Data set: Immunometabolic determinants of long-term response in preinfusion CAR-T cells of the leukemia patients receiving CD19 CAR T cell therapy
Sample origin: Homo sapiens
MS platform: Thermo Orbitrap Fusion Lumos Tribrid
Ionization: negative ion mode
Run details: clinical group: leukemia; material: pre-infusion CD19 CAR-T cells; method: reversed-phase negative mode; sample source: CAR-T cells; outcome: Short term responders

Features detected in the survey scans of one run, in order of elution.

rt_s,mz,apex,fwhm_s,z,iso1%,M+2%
240,486.2208,5.0e4,3,1,25,-
241,186.0775,1.2e5,4,-,-,-
242,207.8363,3.4e5,11,-,-,-
242,205.8390,3.3e5,11,-,-,-
242,197.8091,2.4e5,10,-,-,-
242,195.8117,2.1e5,10,-,-,-
242,199.8064,1.1e5,10,-,-,-
242,209.8335,1.1e5,11,-,-,-
243,115.9209,7.6e4,8,-,-,-
243,159.8604,7.0e4,12,-,-,-
243,336.8591,5.0e4,12,-,-,-
244,126.9052,2.0e5,9,-,-,-
244,135.0508,8.2e4,237,-,-,-
244,146.9388,3.6e5,13,1,2,-
244,258.9160,5.0e4,12,-,-,-
245,117.9288,1.4e5,9,-,-,-
245,112.9994,2.8e5,74,-,-,-
245,157.8633,1.1e5,12,-,-,-
246,706.1369,3.0e5,5,1,27,8
246,239.9032,7.9e4,11,-,-,-
246,759.0483,6.2e4,5,1,39,-
247,377.0842,6.8e4,5,-,-,-
247,365.1357,5.3e4,3,1,21,-
247,252.9164,5.0e4,10,-,-,-
247,217.8656,2.5e5,12,-,-,-
247,125.8734,1.6e5,12,-,-,-
247,352.8540,1.3e5,10,-,-,-
247,307.8563,1.2e5,11,-,-,-
247,233.9310,1.0e5,11,-,-,-
247,127.8704,9.9e4,12,-,-,-
247,420.8415,8.2e4,9,-,-,-
247,197.9035,7.1e4,13,-,-,-
247,219.8457,6.0e4,13,-,-,-
248,127.0151,1.3e5,171,-,-,-
248,122.0249,1.1e5,38,-,-,-
248,137.0246,5.1e4,214,-,-,-
249,378.1346,1.9e5,3,1,13,-
249,111.0201,1.1e5,29,-,-,-
249,410.0503,7.2e4,4,-,-,-
249,202.4732,9.9e4,3,3,44,-
249,265.0001,9.1e4,5,-,-,-
249,202.0546,8.9e4,6,-,-,-
249,127.0403,8.9e4,8,-,-,-
249,201.6822,7.0e4,9,-,-,-
250,123.9466,3.5e5,4,-,-,-
250,266.0079,2.6e5,5,1,13,-
250,233.0627,2.4e5,5,1,13,-
250,202.0612,2.4e5,7,-,-,-
250,499.0699,2.3e5,4,1,21,24
250,181.0704,2.1e5,3,-,-,-
250,295.0333,1.8e5,5,1,12,-
250,117.9288,1.6e5,5,-,-,-
250,506.1619,1.5e5,3,1,30,-
250,472.0860,1.4e5,3,1,32,26
250,435.0785,1.2e5,3,1,24,-
250,664.1453,1.2e5,3,1,26,-
250,254.0079,1.1e5,3,-,-,-
250,173.0458,1.1e5,6,-,-,-
250,715.2333,1.1e5,3,-,-,-
250,148.0488,1.1e5,3,-,-,-
250,618.1395,1.0e5,3,1,55,-
250,251.9924,1.0e5,3,1,20,-
250,714.2391,9.9e4,3,-,-,-
250,548.1568,9.4e4,3,-,-,-
250,202.1024,9.3e4,4,-,-,-
250,103.9204,8.7e4,5,-,-,-
250,567.2039,8.7e4,3,1,27,-
250,594.1622,8.6e4,3,-,-,-
250,279.0557,8.6e4,5,1,21,-
250,439.0906,7.8e4,3,-,-,-
250,421.0533,7.6e4,4,-,-,-
250,175.0616,7.4e4,5,-,-,-
250,197.0662,7.4e4,3,-,-,-
250,428.0796,7.2e4,3,-,-,-
250,429.0870,7.0e4,3,-,-,-
250,595.1556,6.9e4,3,-,-,-
250,482.0464,6.9e4,3,-,-,-
250,549.1497,6.2e4,3,-,-,-
250,355.1160,6.2e4,3,-,-,-
250,147.0666,5.9e4,6,-,-,-
250,447.1271,5.6e4,3,-,-,-
250,189.9921,5.5e4,3,-,-,-
250,237.0050,5.4e4,3,-,-,-
250,353.1398,5.4e4,3,-,-,-
251,131.0352,2.6e5,24,1,6,-
251,352.0091,1.8e5,4,1,22,-
251,247.9978,1.5e5,4,-,-,-
251,121.0446,1.3e5,171,-,-,-
251,384.0695,1.2e5,3,1,41,-
251,319.0137,1.2e5,5,1,16,-
251,498.0627,1.2e5,5,-,-,-
251,300.9769,1.1e5,6,-,-,-
251,202.0994,1.1e5,6,-,-,-
251,420.0463,1.0e5,3,-,-,-
251,586.1287,7.6e4,3,1,31,41
251,567.0571,7.2e4,5,1,25,29
251,255.9792,6.7e4,4,-,-,-
251,143.0352,6.6e4,55,-,-,-
251,544.0680,6.4e4,5,1,27,-
251,189.0772,5.7e4,5,-,-,-
251,202.0962,1.4e5,4,-,-,-
251,201.6858,1.2e5,3,-,-,-
251,128.0355,1.1e5,35,-,-,-
251,141.9128,1.1e5,5,-,-,-
251,378.9932,6.6e4,6,-,-,-
251,613.1477,5.7e4,4,1,46,-
251,392.1141,5.5e4,2,-,-,-
251,502.0056,5.3e4,4,-,-,-
252,309.9979,2.3e5,6,-,-,-
252,117.0559,7.1e4,18,-,-,-
252,356.0036,6.4e4,6,-,-,-
253,117.9288,1.5e5,4,-,-,-
253,114.9342,5.9e4,92,-,-,-
254,146.9662,1.5e5,15,-,-,-
254,115.9209,9.5e4,13,-,-,-
255,180.9737,5.3e4,17,-,-,-
256,117.9288,1.5e5,13,-,-,-
256,189.1488,6.6e4,3,-,-,-
256,159.8604,5.9e4,11,-,-,-
256,218.1035,3.6e5,3,1,10,-
256,217.8656,2.1e5,11,-,-,-
256,198.9377,1.1e5,17,-,-,-
256,233.9310,9.3e4,16,-,-,-
256,127.8704,8.8e4,11,-,-,-
256,135.9022,7.3e4,13,-,-,-
257,215.8686,3.4e5,11,-,-,-
257,225.8975,2.6e5,13,-,-,-
257,205.8390,2.6e5,5,-,-,-
257,207.8363,2.5e5,5,-,-,-
257,125.8734,1.5e5,5,-,-,-
257,202.0580,1.4e5,9,-,-,-
257,197.8091,1.3e5,3,-,-,-
257,195.8118,1.1e5,3,-,-,-
257,160.8423,8.9e4,11,-,-,-
257,227.8945,8.5e4,13,-,-,-
257,157.8633,8.4e4,11,-,-,-
257,162.8394,8.2e4,12,-,-,-
257,209.8335,8.1e4,4,-,-,-
257,199.8065,5.7e4,4,-,-,-
257,129.9365,5.2e4,16,-,-,-
258,307.8563,9.9e4,15,-,-,-
258,197.9036,6.0e4,15,-,-,-
258,472.1591,1.1e5,3,1,22,-
258,206.9720,5.1e4,16,-,-,-
259,173.9264,7.0e4,16,-,-,-
259,202.0510,5.1e4,5,-,-,-
260,352.8541,1.2e5,15,1,8,-
260,126.0198,5.6e4,5,-,-,-
260,202.0561,9.6e4,7,-,-,-
260,239.9032,8.4e4,15,-,-,-
260,420.8417,7.5e4,13,-,-,-
261,146.9389,3.0e5,17,-,-,-
261,180.8999,5.4e4,15,-,-,-
262,158.9789,6.7e4,17,-,-,-
262,102.9489,6.4e4,16,-,-,-
263,125.8734,1.3e5,5,-,-,-
263,115.9209,1.0e5,5,-,-,-
263,174.9563,3.3e5,29,1,4,-
263,197.8090,1.1e5,5,-,-,-
263,195.8118,9.2e4,5,-,-,-
263,219.8457,6.4e4,11,-,-,-
263,199.8064,5.2e4,5,-,-,-
264,719.7625,1.9e5,3,2,77,-
264,285.9091,5.1e4,15,-,-,-
264,199.0082,1.1e5,10,-,-,-
266,126.9051,1.6e5,8,-,-,-
267,161.0459,1.6e5,284,1,8,-
267,111.0200,9.8e4,4,-,-,-
268,345.9756,6.1e4,3,-,-,-
269,202.0582,2.4e5,5,-,-,-
269,150.8142,1.6e5,2,-,-,-
269,363.0780,1.6e5,5,-,-,-
269,202.1024,1.1e5,3,-,-,-
269,201.6822,1.1e5,6,-,-,-
269,202.4736,1.0e5,7,3,42,-
269,187.0614,8.2e4,12,-,-,-
269,271.0297,7.2e4,5,-,-,-
269,528.1253,5.1e4,3,-,-,-
269,355.0571,3.5e5,4,-,-,-
269,359.0688,3.5e5,3,-,-,-
269,202.0611,2.7e5,6,-,-,-
269,392.0372,2.5e5,4,-,-,-
269,354.0653,2.3e5,4,1,26,-
269,133.0603,2.2e5,3,-,-,-
269,105.0743,1.9e5,3,-,-,-
269,172.0495,1.9e5,5,-,-,-
269,151.3255,1.6e5,4,-,-,-
269,285.9645,1.3e5,7,-,-,-
269,149.0649,1.3e5,3,-,-,-
269,202.0996,1.3e5,3,-,-,-
269,529.1172,1.2e5,4,-,-,-
269,562.0580,1.2e5,4,1,36,30
269,365.0760,1.2e5,3,-,-,-
269,361.0641,1.1e5,4,-,-,-
269,201.9987,1.1e5,3,-,-,-
269,189.0267,1.1e5,4,-,-,-
269,325.1186,1.1e5,4,-,-,-
269,291.9990,1.0e5,5,-,-,-
269,352.0660,9.6e4,4,-,-,-
269,202.1089,9.3e4,5,-,-,-
269,808.2864,9.3e4,4,-,-,-
269,358.0653,8.9e4,4,-,-,-
269,546.0870,8.9e4,3,1,38,-
269,143.0716,8.5e4,17,-,-,-
269,129.0195,8.0e4,13,-,-,-
269,346.1096,7.6e4,5,-,-,-
269,120.0569,7.5e4,3,-,-,-
269,201.0713,7.5e4,4,-,-,-
269,601.0427,7.5e4,5,-,-,-
269,630.0454,7.2e4,5,-,-,-
269,579.0606,7.0e4,4,-,-,-
269,456.9934,6.7e4,4,-,-,-
269,551.0986,6.6e4,5,-,-,-
269,327.1068,6.4e4,4,-,-,-
269,249.0477,6.2e4,4,-,-,-
269,537.1380,6.2e4,5,-,-,-
269,267.0099,5.8e4,5,-,-,-
269,235.0035,5.7e4,5,-,-,-
269,340.0926,5.4e4,3,-,-,-
269,394.0342,5.2e4,5,-,-,-
270,369.0947,2.7e5,6,-,-,-
270,269.9700,2.1e5,5,1,17,43
270,209.0290,1.4e5,5,-,-,-
270,144.9920,9.6e4,171,-,-,-
270,324.1276,7.5e4,3,-,-,-
270,620.0901,6.7e4,5,-,-,-
270,758.1004,5.5e4,5,1,35,41
270,279.9297,5.4e4,5,-,-,-
270,296.9611,5.3e4,4,-,-,-
271,311.9125,3.5e5,5,-,-,-
271,277.9327,3.3e5,5,-,-,-
271,313.9095,3.3e5,6,-,-,-
271,202.0962,2.2e5,6,-,-,-
271,201.6862,1.4e5,2,-,-,-
271,150.8169,1.3e5,4,-,-,-
271,240.9668,1.3e5,6,-,-,-
271,414.0191,1.2e5,5,-,-,-
271,207.0054,1.1e5,6,-,-,-
271,315.9065,1.0e5,5,-,-,-
271,236.0484,9.6e4,6,-,-,-
271,202.1057,9.2e4,4,-,-,-
271,259.0034,7.1e4,6,-,-,-
271,726.1618,5.9e4,5,-,-,-
271,249.0005,5.4e4,5,-,-,-
271,472.9878,5.3e4,5,-,-,-
271,784.1502,1.4e5,6,1,38,-
271,575.0919,6.0e4,5,-,-,-
271,543.1547,5.2e4,5,-,-,-
272,235.0232,1.3e5,7,-,-,-
272,424.0481,9.8e4,6,-,-,-
272,267.9983,9.4e4,7,-,-,-
272,1060.9277,8.7e4,2,2,99,-
272,219.0455,5.3e4,6,-,-,-
273,126.9051,2.0e5,5,-,-,-
273,241.0402,1.5e5,8,-,-,-
273,257.8194,5.7e4,93,-,-,-
273,318.9833,5.6e4,4,-,-,-
273,111.0201,1.1e5,8,-,-,-
273,255.8224,6.7e4,82,-,-,-
274,188.0913,7.4e4,3,1,14,-
274,181.0508,5.9e4,3,-,-,-
275,274.0892,1.4e5,4,1,10,-
277,352.8541,7.8e4,57,-,-,-
277,144.9237,6.8e4,68,-,-,-
277,202.0518,5.0e4,10,-,-,-
278,205.8390,2.3e5,56,-,-,-
278,115.9209,8.1e4,97,-,-,-
278,123.9466,6.6e4,73,-,-,-
278,236.9294,5.4e4,79,-,-,-
279,207.9307,3.7e5,75,-,-,-
279,162.8394,1.0e5,98,-,-,-
279,198.9377,8.4e4,59,-,-,-
279,420.8416,5.5e4,55,-,-,-
279,102.9489,5.4e4,91,-,-,-
279,146.9389,2.7e5,97,-,-,-
279,225.8975,1.9e5,59,-,-,-
279,126.9052,1.8e5,9,-,-,-
279,307.8563,7.1e4,57,-,-,-
280,233.9311,7.9e4,93,-,-,-
280,135.9022,5.4e4,51,-,-,-
281,127.8704,7.5e4,16,-,-,-
281,124.1221,1.4e5,3,-,-,-
281,234.1201,5.1e4,3,-,-,-
282,227.8945,6.1e4,56,-,-,-
283,173.9264,6.4e4,96,-,-,-
283,239.9032,7.0e4,95,-,-,-
284,145.9311,3.0e5,87,-,-,-
284,215.8686,2.7e5,56,-,-,-
284,217.8656,1.7e5,63,-,-,-
284,125.8734,1.2e5,62,-,-,-
284,202.0549,1.1e5,16,-,-,-
284,207.8363,2.2e5,55,-,-,-
284,157.8633,8.5e4,56,-,-,-
286,126.9052,1.6e5,6,-,-,-
286,195.8118,1.5e5,33,-,-,-
286,209.8335,7.6e4,56,-,-,-
286,172.0983,6.4e4,5,-,-,-
287,197.8091,2.0e5,39,-,-,-
288,160.8424,1.1e5,98,-,-,-
288,199.8064,8.7e4,44,-,-,-
288,243.0334,5.5e4,3,-,-,-
290,404.0157,1.7e5,3,1,11,-
290,201.0790,5.7e4,21,-,-,-
291,202.0900,2.8e5,16,1,14,-
291,201.6821,5.8e4,5,-,-,-
292,127.8704,7.8e4,47,-,-,-
292,420.1450,6.4e4,3,-,-,-
292,202.4727,5.4e4,4,-,-,-
292,171.0124,3.1e5,3,1,8,-
293,126.9052,1.5e5,6,-,-,-
295,230.1018,1.4e5,3,1,14,-
296,159.0666,3.1e5,6,1,8,-
297,122.0249,1.1e5,134,1,10,-
297,178.0513,9.3e4,3,-,-,-
297,219.8457,7.4e4,94,-,-,-
299,202.4760,6.0e4,9,-,-,-
299,202.0551,1.2e5,5,-,-,-
300,157.0510,1.2e5,34,-,-,-
302,121.0297,1.3e5,20,1,13,-
302,201.6819,5.6e4,3,-,-,-
303,165.0196,2.6e5,11,1,9,-
303,225.0078,1.1e5,3,-,-,-
304,201.6842,7.8e4,29,-,-,-
305,202.0579,1.3e5,3,-,-,-
306,127.0766,5.5e4,17,-,-,-
306,202.0899,2.0e5,6,1,11,-
306,131.0352,9.9e4,105,-,-,-
307,215.0925,1.1e5,13,-,-,-
307,202.0994,1.0e5,2,-,-,-
307,277.0833,9.0e4,3,-,-,-
307,202.0519,6.1e4,6,-,-,-
307,199.0989,5.8e4,8,-,-,-
309,202.0550,9.7e4,8,-,-,-
309,257.0493,7.4e4,3,-,-,-
309,202.4722,5.8e4,12,-,-,-
310,202.0480,5.1e4,9,-,-,-
313,186.1139,2.3e5,3,1,10,-
313,202.4756,7.1e4,6,-,-,-
314,202.0900,3.0e5,27,1,5,-
314,202.0580,1.4e5,7,-,-,-
315,273.0983,2.0e5,5,1,12,-
315,129.0559,8.8e4,52,-,-,-
317,417.0362,7.5e4,3,-,-,-
317,209.0452,6.5e4,3,-,-,-
317,217.1082,6.2e4,5,-,-,-
317,394.8911,5.1e4,93,-,-,-
317,165.0754,9.2e4,3,-,-,-
318,202.4723,6.5e4,6,-,-,-
318,179.0353,5.5e4,6,-,-,-
320,131.0716,1.2e5,17,-,-,-
320,130.9928,1.1e5,40,-,-,-
322,185.0281,6.7e4,9,-,-,-
323,159.0666,2.3e5,5,1,7,-
325,195.0647,6.7e4,3,-,-,-
326,273.0982,1.9e5,4,1,15,-
327,202.4756,6.2e4,15,-,-,-
327,179.0353,5.1e4,6,-,-,-
328,135.0450,5.2e4,28,-,-,-
329,253.0753,5.5e4,3,-,-,-
329,261.0575,7.8e4,3,-,-,-
330,145.0873,6.9e4,8,-,-,-
330,202.0486,5.7e4,10,-,-,-
333,202.1056,5.2e4,9,-,-,-
335,165.0753,2.7e5,3,-,-,-
335,148.0487,5.4e4,3,-,-,-
335,808.3125,5.4e4,37,-,-,-
336,275.0732,2.5e5,3,1,11,-
336,201.6851,7.5e4,17,-,-,-
336,352.0083,7.2e4,3,-,-,-
336,292.0634,6.3e4,3,-,-,-
337,179.0353,6.9e4,6,-,-,-
338,261.1345,9.2e4,3,-,-,-
340,200.1308,1.1e5,3,-,-,-
340,229.1084,6.5e4,3,-,-,-
340,313.0809,1.9e5,3,1,15,-
341,127.0767,1.8e5,5,1,8,-
341,202.4727,8.2e4,7,-,-,-
341,202.0521,7.3e4,11,-,-,-
342,207.0116,1.1e5,4,-,-,-
342,202.1024,8.0e4,6,-,-,-
342,202.0454,6.4e4,9,-,-,-
342,231.1239,5.8e4,4,-,-,-
343,202.4756,7.9e4,5,-,-,-
345,202.0581,1.5e5,9,-,-,-
346,353.0495,1.2e5,3,1,19,-
346,202.0485,6.6e4,4,-,-,-
346,343.1402,6.0e4,4,-,-,-
347,226.9951,1.7e5,52,-,-,-
348,162.9991,8.8e4,45,-,-,-
348,168.9898,8.4e4,33,-,-,-
348,180.9737,6.0e4,96,-,-,-
349,199.0989,1.3e5,6,-,-,-
349,153.0309,6.3e4,12,-,-,-
349,155.1081,6.3e4,5,-,-,-
350,173.0822,2.7e5,5,1,8,-
353,209.0793,1.2e5,3,-,-,-
353,125.0974,7.7e4,3,-,-,-
354,189.1136,1.1e5,3,-,-,-
354,309.9638,6.1e4,3,-,-,-
356,129.9760,6.6e4,94,-,-,-
